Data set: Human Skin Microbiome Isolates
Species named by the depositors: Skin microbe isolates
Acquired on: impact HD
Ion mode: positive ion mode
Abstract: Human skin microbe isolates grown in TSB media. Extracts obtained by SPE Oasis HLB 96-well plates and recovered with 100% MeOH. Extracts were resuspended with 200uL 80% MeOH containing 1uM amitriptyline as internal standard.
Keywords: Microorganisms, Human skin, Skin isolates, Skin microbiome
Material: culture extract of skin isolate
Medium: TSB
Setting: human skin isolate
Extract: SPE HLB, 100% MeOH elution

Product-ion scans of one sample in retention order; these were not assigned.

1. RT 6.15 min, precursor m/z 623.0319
269.9251:4 287.9359:5 289.9317:7 291.9280:4
331.9453:12 351.9513:8 373.9575:5 393.9633:21
413.9709:14 415.9662:13 455.9831:20 457.9791:6
475.9897:20 477.9850:37 540.0040:100 541.0081:9
558.0151:32 623.0318:91

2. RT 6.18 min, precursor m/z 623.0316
269.9250:5 289.9326:7 331.9452:13 333.9399:5
351.9521:9 353.9488:6 373.9563:5 393.9649:26
413.9705:15 415.9669:16 455.9850:19 457.9783:7
475.9903:27 477.9859:40 540.0046:99 541.0069:10
558.0149:33 623.0311:100

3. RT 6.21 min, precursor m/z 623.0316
287.9363:6 289.9328:8 329.9489:5 331.9440:12
351.9518:10 373.9560:5 393.9637:23 395.9595:5
413.9701:15 415.9658:16 455.9832:20 457.9799:8
475.9891:26 477.9850:41 540.0040:100 541.0077:10
558.0149:30 623.0314:96

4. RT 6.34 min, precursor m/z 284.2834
69.0395:4 74.0319:5 83.0594:3 88.0491:17
100.0522:4 109.0774:4 111.0562:4 116.0832:4
144.1218:4 284.2824:100

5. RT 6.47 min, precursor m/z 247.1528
107.0378:4 120.0577:7 124.0643:100 148.0661:23
149.0645:4 154.0534:7 165.0920:12

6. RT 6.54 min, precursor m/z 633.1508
287.0019:5 357.0580:6 631.4702:5 633.1494:100

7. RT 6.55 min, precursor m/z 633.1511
223.0487:6 300.0550:4 355.0578:4 357.0590:4
631.4556:3 633.1512:100

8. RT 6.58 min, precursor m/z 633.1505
184.8696:2 200.9357:2 223.0504:3 224.0468:2
285.0020:4 286.9913:2 299.0564:3 300.0490:4
301.0469:2 329.2368:3 355.0599:2 356.0605:2
357.0596:8 537.4811:2 631.4692:3 633.1495:100

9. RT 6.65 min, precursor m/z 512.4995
102.0679:10 228.2161:6 256.2506:100 257.2575:22
274.2642:13 283.2521:95 284.2567:14 311.2828:7
509.2537:6 512.4996:59

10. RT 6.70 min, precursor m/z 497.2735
177.0758:4 184.8731:4 237.0941:4 437.1856:4
441.2100:8 494.5554:4 495.2198:4 495.2949:100
497.2781:22

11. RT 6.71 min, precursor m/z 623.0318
269.9255:6 287.9361:6 289.9318:8 291.9281:5
309.9428:5 331.9446:16 351.9524:10 393.9645:25
413.9709:17 415.9676:15 455.9844:23 457.9789:7
475.9898:22 477.9851:42 540.0038:100 541.0073:9
558.0147:36 623.0314:88

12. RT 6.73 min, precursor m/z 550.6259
184.8697:4 237.0954:3 298.3408:8 377.1850:3
547.3280:3 547.4329:3 550.6257:100

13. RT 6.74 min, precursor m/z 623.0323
269.9254:5 289.9329:8 331.9449:15 333.9410:5
351.9521:9 373.9563:5 393.9641:25 395.9601:5
413.9727:16 415.9668:15 455.9823:20 457.9792:8
475.9908:24 477.9854:39 540.0039:100 541.0071:11
558.0146:35 623.0322:88

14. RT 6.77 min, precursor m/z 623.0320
289.9328:6 291.9285:5 311.9376:5 329.9483:5
331.9445:12 351.9521:8 393.9629:22 413.9716:15
415.9662:15 455.9841:20 457.9792:6 475.9898:21
477.9853:38 478.9815:4 540.0034:100 541.0077:11
558.0153:34 623.0311:94

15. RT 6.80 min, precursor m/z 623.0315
269.9243:6 287.9374:5 289.9310:6 290.9167:5
331.9440:14 351.9524:8 353.9481:6 393.9645:18
413.9718:14 415.9661:13 455.9835:19 457.9776:7
475.9905:22 477.9851:35 540.0036:100 541.0073:7
558.0143:34 623.0318:93

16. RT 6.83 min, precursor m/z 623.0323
269.9241:6 287.9358:4 289.9314:8 291.9283:5
329.9488:5 331.9444:13 351.9506:8 393.9629:23
413.9695:13 415.9657:15 455.9829:19 457.9780:6
475.9893:22 477.9855:38 540.0036:100 541.0049:11
558.0146:31 623.0312:86

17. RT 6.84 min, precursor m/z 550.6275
184.8707:3 298.3407:4 299.3419:3 511.2882:4
547.4347:2 550.6260:100

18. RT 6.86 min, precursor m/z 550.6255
123.0573:2 184.8718:3 193.0651:2 298.3402:5
509.3175:2 550.6261:100

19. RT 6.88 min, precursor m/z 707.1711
184.8689:3 200.9352:4 284.9993:2 299.0493:3
357.0594:5 439.2021:3 495.2673:9 551.3253:7
607.3879:5 608.3972:3 663.4509:3 703.4882:3
707.1693:100

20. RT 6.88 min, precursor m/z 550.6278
80.9184:3 123.0165:4 176.9963:2 179.0508:2
184.8717:4 298.3340:7 381.1912:2 493.9941:3
509.3115:7 547.3290:3 550.6268:100

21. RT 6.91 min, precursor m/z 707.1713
225.0463:2 299.0526:2 301.0504:2 355.0585:3
356.0658:2 357.0611:3 359.0256:1 495.2685:2
551.3229:3 552.3385:3 607.3875:5 608.3871:2
663.4572:3 664.4583:2 704.4677:2 705.3881:2
705.4608:1 707.1709:100

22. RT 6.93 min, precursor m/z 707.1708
184.8697:2 226.9369:2 299.0526:2 355.0584:2
357.0605:5 359.0255:2 439.2058:2 495.2630:8
496.2729:2 551.3255:7 552.3314:2 607.3910:8
663.4562:4 664.4562:2 705.3798:3 705.4554:2
705.5145:3 707.1702:100

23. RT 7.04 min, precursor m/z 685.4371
184.8731:1 685.4370:100

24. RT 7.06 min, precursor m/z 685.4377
685.4372:100

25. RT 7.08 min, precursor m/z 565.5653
123.0210:6 181.0629:4 184.8727:6 267.2563:5
281.2829:14 282.2680:67 283.2741:19 284.2791:5
299.2917:15 300.2973:7 309.3148:21 310.3003:100
311.3040:29 312.3117:8 327.3268:18 328.3284:7
563.3747:8 565.5640:5

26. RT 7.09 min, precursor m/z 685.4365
311.2825:1 685.4368:100

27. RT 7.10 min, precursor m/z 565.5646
179.0849:3 184.8713:7 226.9364:4 281.2827:19
282.2682:96 283.2704:20 284.2834:9 299.2941:29
300.3036:5 309.3165:19 310.3004:100 311.3034:33
312.3102:7 327.3278:23 328.3314:5 563.3888:6
565.5661:5

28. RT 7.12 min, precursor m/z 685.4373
685.4368:100

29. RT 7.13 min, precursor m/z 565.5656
90.9502:3 181.0620:3 184.8719:6 281.2816:14
282.2676:100 283.2715:21 284.2807:9 299.2944:21
309.3147:19 310.3011:86 311.3042:25 312.3141:5
327.3260:19 337.1497:3 562.3962:4

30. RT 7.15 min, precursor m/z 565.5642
90.9488:3 184.8696:3 267.2581:3 281.2839:12
282.2678:100 283.2719:22 284.2814:7 298.3315:4
299.2955:20 309.3167:17 310.3007:100 311.3036:19
312.3091:5 327.3277:14 328.3325:4 563.3719:5
